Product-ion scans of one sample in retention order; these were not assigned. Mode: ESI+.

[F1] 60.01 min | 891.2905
{"Mz": [184.0253, 605.7310, 705.6689, 706.7511, 790.4692, 793.8135, 803.6141, 804.7151, 806.7755, 809.8400, 830.8103, 832.7989, 872.9136, 873.7366],
 "relInt": [401, 32, 35, 61, 33, 37, 1000, 460, 32, 89, 53, 51, 105, 66]}

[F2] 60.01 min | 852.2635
{"Mz": [124.9996, 146.9819, 184.0725, 266.9970, 268.9944, 281.0521, 283.0455, 286.0078, 355.0684, 356.0663, 357.0689, 668.5919, 669.5974, 792.5798],
 "relInt": [54, 45, 1000, 69, 64, 62, 62, 48, 67, 46, 73, 508, 226, 56]}

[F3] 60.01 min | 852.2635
{"Mz": [355.1202, 357.1114, 371.1649, 372.1475, 373.1493, 374.1503, 431.1149, 446.1661, 447.1808, 448.1910, 449.2153, 653.6500, 792.6486, 793.6876],
 "relInt": [213, 392, 260, 273, 559, 210, 199, 208, 404, 228, 191, 276, 1000, 729]}

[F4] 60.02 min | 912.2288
{"Mz": [223.0627, 266.9978, 281.0496, 282.0508, 283.0470, 285.0083, 341.0163, 342.0167, 343.0143, 355.0682, 356.0692, 357.0662, 358.0663, 359.0615],
 "relInt": [276, 221, 406, 243, 356, 217, 324, 220, 373, 733, 539, 1000, 388, 230]}

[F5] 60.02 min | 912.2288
{"Mz": [343.0452, 355.0917, 356.0887, 357.0695, 371.1575, 372.1417, 373.1089, 431.1629, 445.1635, 446.1903, 447.1526, 448.1769, 449.1535, 853.6827],
 "relInt": [606, 533, 435, 779, 633, 614, 935, 788, 458, 423, 1000, 537, 527, 444]}

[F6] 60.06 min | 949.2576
{"Mz": [606.7815, 615.6908, 617.5911, 624.6942, 633.7108, 635.6678, 771.4825, 845.2435, 863.7596, 889.6614, 913.9194, 930.7870, 931.7938, 932.9905],
 "relInt": [161, 176, 168, 188, 298, 177, 170, 308, 368, 307, 217, 1000, 728, 607]}

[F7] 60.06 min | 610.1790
{"Mz": [147.0652, 149.0444, 221.0837, 239.0943, 266.9983, 281.0501, 285.0087, 299.0605, 326.9644, 344.9751, 355.0685, 400.9831, 415.0353, 418.9935],
 "relInt": [82, 149, 382, 79, 220, 266, 218, 117, 45, 33, 1000, 201, 97, 39]}

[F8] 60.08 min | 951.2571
{"Mz": [580.7225, 581.7189, 768.7650, 810.8000, 811.6390, 828.6762, 847.0770, 866.6813, 890.6413, 891.6697, 916.2618, 932.8281, 933.8388, 935.0735],
 "relInt": [437, 371, 525, 874, 491, 681, 1000, 519, 672, 497, 497, 653, 839, 919]}

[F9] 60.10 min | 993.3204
{"Mz": [108.1239, 116.0303, 131.8325, 141.0896, 169.1085, 176.0051, 286.9889, 291.7885, 328.8847, 341.8863, 502.5048, 608.0168, 698.4288, 747.5535],
 "relInt": [176, 144, 170, 166, 173, 233, 1000, 161, 207, 175, 186, 174, 192, 167]}

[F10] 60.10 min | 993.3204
{"Mz": [287.0096, 396.9993, 811.6925, 816.8732, 820.7896, 831.5161, 847.4608, 905.1044, 948.7845, 950.2886, 957.8201, 975.1592, 975.9877, 976.7141],
 "relInt": [668, 164, 1000, 158, 204, 179, 185, 530, 147, 154, 378, 532, 507, 311]}

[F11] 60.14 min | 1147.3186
{"Mz": [341.1011, 342.0542, 355.1205, 357.1934, 429.1992, 430.1624, 431.2012, 503.2023, 505.2224, 1112.4464, 1113.2887, 1117.6235, 1130.1467, 1131.0135],
 "relInt": [134, 222, 284, 180, 649, 247, 209, 224, 208, 441, 1000, 116, 151, 206]}

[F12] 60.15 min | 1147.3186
{"Mz": [281.0393, 340.9991, 355.1763, 356.0687, 371.1456, 429.2247, 430.1187, 445.0863, 503.1192, 504.2515, 1046.9380, 1109.7089, 1110.5988, 1112.1859],
 "relInt": [84, 72, 201, 182, 60, 218, 143, 94, 124, 61, 58, 58, 109, 1000]}

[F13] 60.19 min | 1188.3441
{"Mz": [475.0486, 613.3238, 667.6899, 720.7812, 721.7958, 851.7200, 1085.3926, 1101.2275, 1115.3746, 1128.8995, 1130.9081, 1160.7479, 1171.2076, 1172.0916],
 "relInt": [165, 546, 151, 320, 241, 233, 156, 1000, 170, 185, 211, 222, 366, 167]}

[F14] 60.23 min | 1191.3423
{"Mz": [468.3093, 487.5058, 597.3409, 605.4055, 761.2874, 930.9349, 959.0917, 969.4459, 1028.5548, 1085.9207, 1132.1564, 1160.3647, 1164.0687, 1175.2473],
 "relInt": [135, 124, 419, 394, 368, 273, 118, 367, 124, 1000, 122, 215, 287, 587]}

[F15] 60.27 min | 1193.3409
{"Mz": [431.2346, 483.5698, 550.3152, 566.7050, 597.9458, 784.7979, 810.7111, 880.0635, 969.3060, 1045.3925, 1111.1409, 1133.2177, 1177.3373, 1178.2018],
 "relInt": [78, 84, 142, 87, 70, 80, 203, 65, 126, 351, 136, 148, 1000, 296]}

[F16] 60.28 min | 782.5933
{"Mz": [389.3305, 390.3502, 391.3795, 392.3410, 393.3178, 394.2961, 599.5854, 602.7023, 641.6260, 722.9277, 723.5898, 739.5535, 763.6455, 764.6329],
 "relInt": [260, 442, 227, 783, 1000, 423, 111, 62, 217, 68, 956, 131, 146, 260]}

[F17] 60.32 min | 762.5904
{"Mz": [184.0058, 184.9904, 185.9764, 294.2745, 296.3133, 577.5779, 621.6365, 637.6871, 638.6485, 663.5290],
 "relInt": [1000, 100, 27, 350, 30, 20, 111, 27, 43, 132]}

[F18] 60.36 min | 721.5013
{"Mz": [184.0224, 185.0067, 580.5667, 597.6509, 606.7432, 623.7266, 703.8206],
 "relInt": [1000, 125, 101, 21, 20, 24, 56]}

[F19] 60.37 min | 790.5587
{"Mz": [184.0026, 184.9699, 185.9950, 605.6141, 747.5969],
 "relInt": [605, 131, 27, 1000, 43]}

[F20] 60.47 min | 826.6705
{"Mz": [120.9657, 124.9996, 146.9816, 164.0078, 184.0728, 185.0765, 186.0770, 222.0130, 335.3296, 487.2203, 605.5474, 627.5319, 685.5513, 783.5268],
 "relInt": [82, 27, 26, 102, 1000, 163, 48, 67, 50, 74, 27, 23, 191, 186]}

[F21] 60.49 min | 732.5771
{"Mz": [184.0266, 339.3174, 340.3063, 341.3003, 364.2966, 365.2867, 366.2684, 367.3327, 368.3219, 369.3054, 392.3366, 393.3079, 394.2716, 714.6262],
 "relInt": [137, 119, 190, 119, 714, 1000, 497, 178, 334, 225, 504, 817, 485, 494]}

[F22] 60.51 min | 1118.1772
{"Mz": [632.6865, 748.6253, 749.6428, 1012.0256, 1052.4156, 1054.0870, 1055.3260, 1068.6536, 1070.0784, 1071.4872, 1083.7936, 1086.1475, 1100.8788, 1101.8364],
 "relInt": [40, 63, 41, 62, 30, 1000, 45, 31, 685, 31, 61, 40, 32, 63]}

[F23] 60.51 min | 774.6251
{"Mz": [184.0727, 185.0763, 186.0770],
 "relInt": [1000, 154, 52]}

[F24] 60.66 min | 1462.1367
{"Mz": [364.2610, 392.3493, 393.2438, 589.6917, 591.7296, 730.7619, 731.6259, 732.7073, 861.5886, 889.5867, 980.9838, 982.1024, 982.9502, 1444.1931],
 "relInt": [121, 349, 152, 159, 162, 532, 1000, 468, 96, 133, 132, 206, 368, 163]}

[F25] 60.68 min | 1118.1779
{"Mz": [498.3845, 747.8895, 748.6662, 955.7704, 1011.1024, 1030.0859, 1053.0594, 1058.4847, 1059.2798, 1069.1029, 1083.1881, 1100.3994, 1105.2317, 1118.1862],
 "relInt": [30, 85, 1000, 37, 479, 30, 282, 56, 25, 617, 74, 36, 31, 138]}

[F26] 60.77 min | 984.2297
{"Mz": [642.7935, 644.7221, 659.9832, 660.8463, 822.2503, 822.8786, 895.9697, 923.9004, 924.8168, 954.0018, 965.9098, 966.9465, 975.5240, 976.2291],
 "relInt": [673, 333, 435, 490, 460, 479, 387, 263, 291, 353, 1000, 828, 290, 262]}

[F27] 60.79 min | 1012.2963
{"Mz": [281.0080, 341.1028, 355.1170, 356.1328, 371.1730, 429.1316, 430.1945, 445.2141, 503.1497, 504.1653, 963.4262, 964.3138, 978.2762, 997.1750],
 "relInt": [298, 217, 464, 224, 164, 684, 583, 181, 449, 690, 469, 1000, 363, 156]}

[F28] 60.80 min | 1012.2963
{"Mz": [280.9981, 324.9964, 341.0634, 355.1070, 371.0397, 429.1226, 445.2139, 503.1913, 519.2275, 962.0671, 963.1812, 977.3792, 994.9626, 996.1433],
 "relInt": [325, 55, 173, 489, 177, 1000, 154, 926, 68, 127, 948, 242, 62, 201]}

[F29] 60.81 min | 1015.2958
{"Mz": [281.1111, 355.1059, 357.1633, 429.1946, 430.1578, 431.1980, 432.1912, 503.1226, 504.2075, 505.2739, 506.2272, 964.9469, 966.1942, 980.3074],
 "relInt": [186, 292, 189, 306, 299, 309, 167, 202, 332, 285, 215, 248, 1000, 205]}

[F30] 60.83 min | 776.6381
{"Mz": [184.0240, 185.0008, 185.9781, 652.7008, 733.5875],
 "relInt": [1000, 198, 43, 317, 22]}

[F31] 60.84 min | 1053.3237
{"Mz": [341.3082, 355.1376, 771.6871, 872.0254, 878.0469, 891.4183, 892.3276, 965.5728, 966.2464, 994.2676, 1018.8226, 1035.7903, 1036.8601, 1038.2225],
 "relInt": [129, 234, 140, 139, 143, 133, 148, 479, 1000, 182, 328, 135, 408, 153]}

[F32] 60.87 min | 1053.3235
{"Mz": [831.1215, 832.9985, 877.1194, 891.0414, 892.0645, 935.7696, 965.1210, 971.7752, 1009.8245, 1015.8428, 1017.7133, 1035.1882, 1035.9041, 1039.2499],
 "relInt": [273, 101, 193, 274, 108, 85, 1000, 92, 163, 98, 209, 212, 387, 83]}

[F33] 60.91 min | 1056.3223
{"Mz": [327.2428, 390.0642, 760.0308, 893.3994, 894.1963, 949.8126, 953.1829, 968.0458, 969.0037, 996.7748, 997.6339, 1020.6807, 1038.2479, 1056.3123],
 "relInt": [101, 103, 112, 103, 159, 88, 104, 311, 126, 224, 107, 526, 317, 1000]}

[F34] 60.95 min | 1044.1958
{"Mz": [778.6244, 921.0627, 955.1807, 969.8062, 984.3865, 985.1049, 986.5032, 995.5520, 1008.1052, 1015.0001, 1026.0720, 1026.9590, 1028.0455, 1031.9803],
 "relInt": [260, 280, 382, 320, 645, 396, 514, 306, 504, 264, 1000, 925, 671, 625]}

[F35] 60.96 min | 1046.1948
{"Mz": [393.3417, 609.5350, 796.7848, 835.8336, 844.8015, 987.0656, 989.8083, 995.1002, 1010.4227, 1011.3177, 1013.2001, 1027.9384, 1028.9772, 1036.3994],
 "relInt": [201, 202, 466, 184, 179, 235, 285, 178, 327, 375, 215, 993, 1000, 359]}

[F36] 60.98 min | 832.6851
{"Mz": [183.9717, 418.3976, 447.3541, 611.0451, 633.5957, 647.6556, 691.6322, 744.0821, 745.0192, 773.5310, 789.5950, 803.3956, 814.6188, 823.4551],
 "relInt": [132, 98, 124, 67, 155, 126, 1000, 181, 209, 167, 99, 100, 111, 61]}

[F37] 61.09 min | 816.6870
{"Mz": [124.9994, 184.0727, 185.0763, 186.0771],
 "relInt": [44, 1000, 284, 182]}

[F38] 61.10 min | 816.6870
{"Mz": [183.9492, 184.9390, 185.9671, 186.9579, 631.5632, 675.5762, 718.5231, 729.0797, 757.5638, 758.6385, 773.5812, 798.6668, 799.6517, 807.1866],
 "relInt": [1000, 352, 254, 37, 167, 31, 31, 31, 89, 22, 83, 305, 46, 22]}

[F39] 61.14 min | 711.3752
{"Mz": [319.3024, 337.3256, 339.9674, 442.2519, 564.7009, 565.5975, 586.6249, 587.5961, 590.6981, 591.6146, 612.5826, 613.5757, 693.7786, 694.4051],
 "relInt": [135, 562, 164, 43, 54, 1000, 46, 474, 103, 401, 154, 182, 156, 223]}

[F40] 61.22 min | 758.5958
{"Mz": [184.0726, 339.2880, 340.2914, 364.2598, 365.2671, 365.3003, 366.3063, 367.3147, 368.3223, 369.3253, 393.3345, 394.3380, 395.3407, 617.5839],
 "relInt": [1000, 35, 47, 33, 41, 44, 78, 71, 83, 53, 137, 281, 209, 169]}

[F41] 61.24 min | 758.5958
{"Mz": [183.9796, 364.2681, 365.2629, 366.2625, 390.2696, 391.2651, 392.2984, 393.3047, 394.3173, 395.3430, 419.3431, 420.3093, 617.6243, 740.6384],
 "relInt": [160, 307, 385, 206, 77, 125, 154, 189, 211, 108, 66, 52, 1000, 200]}

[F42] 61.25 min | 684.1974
{"Mz": [147.0652, 149.0444, 207.0316, 221.0837, 225.0421, 239.0942, 266.9982, 281.0500, 285.0088, 341.0166, 355.0685, 359.0272, 400.9830, 429.0871],
 "relInt": [120, 191, 116, 406, 180, 87, 108, 173, 109, 1000, 564, 452, 153, 338]}

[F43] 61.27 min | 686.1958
{"Mz": [149.0443, 221.0836, 225.0421, 281.0497, 341.0165, 342.0169, 343.0143, 355.0683, 356.0691, 357.0663, 359.0269, 360.0272, 361.0246, 431.0849],
 "relInt": [411, 620, 278, 233, 974, 576, 1000, 491, 298, 613, 422, 250, 459, 424]}

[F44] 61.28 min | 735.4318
{"Mz": [183.9885, 321.9872, 361.3645, 379.3562, 589.6442, 592.6337, 593.6371, 594.6224, 611.6297, 615.5822, 637.6041, 716.6910, 717.8000, 718.4708],
 "relInt": [331, 270, 376, 1000, 49, 44, 119, 144, 100, 47, 78, 30, 101, 281]}

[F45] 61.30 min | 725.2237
{"Mz": [361.2832, 362.3030, 364.2275, 365.1949, 600.5507, 601.6076, 605.5377, 626.7314, 627.5742, 666.5889, 681.5940, 682.5383, 706.5606, 707.6021],
 "relInt": [297, 180, 1000, 415, 115, 162, 53, 68, 294, 422, 388, 202, 100, 367]}

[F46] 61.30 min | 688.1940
{"Mz": [149.0444, 221.0838, 223.0800, 341.0167, 342.0173, 343.0145, 344.0146, 345.0122, 357.0666, 358.0671, 359.0614, 361.0250, 431.0851, 433.0830],
 "relInt": [294, 357, 313, 321, 406, 1000, 417, 406, 563, 237, 239, 481, 290, 247]}

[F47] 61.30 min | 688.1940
{"Mz": [342.0931, 343.0540, 344.0559, 345.0705, 355.1335, 356.1476, 357.1157, 358.1233, 359.1010, 429.1833, 430.2262, 431.1632, 432.1162, 433.0949],
 "relInt": [71, 161, 78, 59, 67, 96, 196, 109, 88, 190, 367, 1000, 711, 679]}

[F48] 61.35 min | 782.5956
{"Mz": [361.3505, 362.3621, 363.3483, 390.3409, 393.3959, 420.4326, 421.3983, 422.3801, 446.3920, 599.6259, 641.6733, 723.5858, 763.7127, 764.6970],
 "relInt": [100, 133, 73, 1000, 336, 445, 674, 339, 152, 62, 465, 390, 61, 297]}

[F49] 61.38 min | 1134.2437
{"Mz": [630.7070, 648.6505, 649.7067, 905.5410, 906.2502, 920.1819, 993.6028, 994.2201, 1009.1340, 1010.1273, 1068.1113, 1082.1542, 1084.2015, 1100.0621],
 "relInt": [120, 113, 53, 35, 47, 97, 229, 305, 197, 1000, 49, 167, 42, 224]}

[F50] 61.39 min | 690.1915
{"Mz": [149.0444, 221.0837, 223.0801, 343.0144, 344.0148, 345.0121, 346.0133, 357.0662, 358.0660, 359.0638, 361.0264, 362.0253, 363.0227, 433.0832],
 "relInt": [283, 289, 485, 858, 632, 1000, 289, 448, 361, 579, 334, 342, 438, 410]}

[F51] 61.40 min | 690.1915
{"Mz": [343.0666, 344.0666, 345.0658, 357.1344, 358.2090, 359.1175, 360.1284, 361.1041, 430.1922, 431.1525, 432.1517, 433.1415, 434.1619, 435.1616],
 "relInt": [98, 90, 125, 135, 112, 168, 60, 52, 79, 405, 452, 1000, 438, 425]}

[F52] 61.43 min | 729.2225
{"Mz": [99.8588, 104.9014, 258.9338, 283.7923, 302.9350, 324.9771, 339.2834, 399.1788, 401.9908, 405.0198, 565.5771, 584.2674, 647.5732, 659.9020],
 "relInt": [550, 509, 635, 635, 524, 855, 1000, 603, 579, 689, 625, 608, 642, 644]}

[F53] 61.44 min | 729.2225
{"Mz": [337.3372, 339.3438, 340.3903, 390.3182, 391.3140, 392.4105, 393.4226, 669.5854, 670.6941, 671.7092, 685.6738, 686.6014, 710.7214, 711.7031],
 "relInt": [241, 220, 142, 1000, 463, 398, 236, 437, 244, 138, 380, 317, 227, 694]}

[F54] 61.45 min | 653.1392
{"Mz": [95.0841, 103.0065, 104.9579, 131.0685, 133.1011, 149.8370, 175.1473, 221.0836, 226.0522, 293.2255, 311.2360, 324.9769, 385.2694, 616.1307],
 "relInt": [254, 153, 154, 170, 192, 168, 182, 381, 164, 369, 1000, 176, 180, 167]}

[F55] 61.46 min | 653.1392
{"Mz": [221.0100, 293.2386, 311.1940, 341.4187, 355.0109, 356.0667, 357.1176, 385.2380, 387.3584, 431.0776, 491.1231, 565.1924, 634.6636, 635.6055],
 "relInt": [211, 244, 687, 179, 232, 192, 236, 257, 147, 185, 406, 259, 624, 1000]}

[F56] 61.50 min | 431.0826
{"Mz": [341.0709, 342.0811, 343.0307, 359.0393, 360.0620, 361.0128],
 "relInt": [221, 374, 1000, 25, 39, 106]}

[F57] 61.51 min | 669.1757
{"Mz": [283.2936, 284.3466, 293.3330, 311.3040, 312.3690, 341.3224, 385.4275, 609.5043, 611.6948, 613.6020, 632.8789, 650.7507, 651.7255, 652.6398],
 "relInt": [241, 36, 51, 375, 81, 129, 49, 54, 41, 35, 44, 1000, 602, 89]}

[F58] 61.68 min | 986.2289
{"Mz": [356.1254, 357.0346, 373.2167, 447.1414, 662.8808, 846.8942, 863.5295, 879.0740, 924.7900, 926.7234, 942.2417, 950.8809, 968.0214, 968.8179],
 "relInt": [592, 301, 295, 318, 268, 263, 1000, 582, 273, 918, 257, 393, 695, 894]}

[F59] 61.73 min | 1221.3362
{"Mz": [281.0891, 341.0826, 355.1490, 356.1680, 371.1537, 429.0750, 430.2054, 446.1324, 503.2169, 504.1583, 1170.1433, 1184.5604, 1185.6647, 1186.3348],
 "relInt": [170, 138, 354, 147, 102, 666, 222, 114, 246, 187, 124, 106, 369, 1000]}

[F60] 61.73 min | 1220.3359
{"Mz": [265.0838, 266.9850, 281.1010, 325.0831, 341.0708, 355.0840, 371.1934, 429.1383, 445.2363, 503.1434, 1168.6163, 1183.8542, 1184.6945, 1185.4055],
 "relInt": [52, 75, 223, 70, 182, 535, 82, 600, 145, 432, 53, 139, 401, 1000]}

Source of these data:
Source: Homo sapiens
Acquired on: LTQ Orbitrap Velos
Study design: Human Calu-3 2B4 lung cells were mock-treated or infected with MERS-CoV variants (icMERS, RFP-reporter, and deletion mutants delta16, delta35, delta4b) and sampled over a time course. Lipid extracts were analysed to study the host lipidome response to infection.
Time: 0 hours
Material: Calu-3 2B4 cells
Treatment: MERS-CoV expressing RFP infection
Method: lipidomics, positive mode
Project: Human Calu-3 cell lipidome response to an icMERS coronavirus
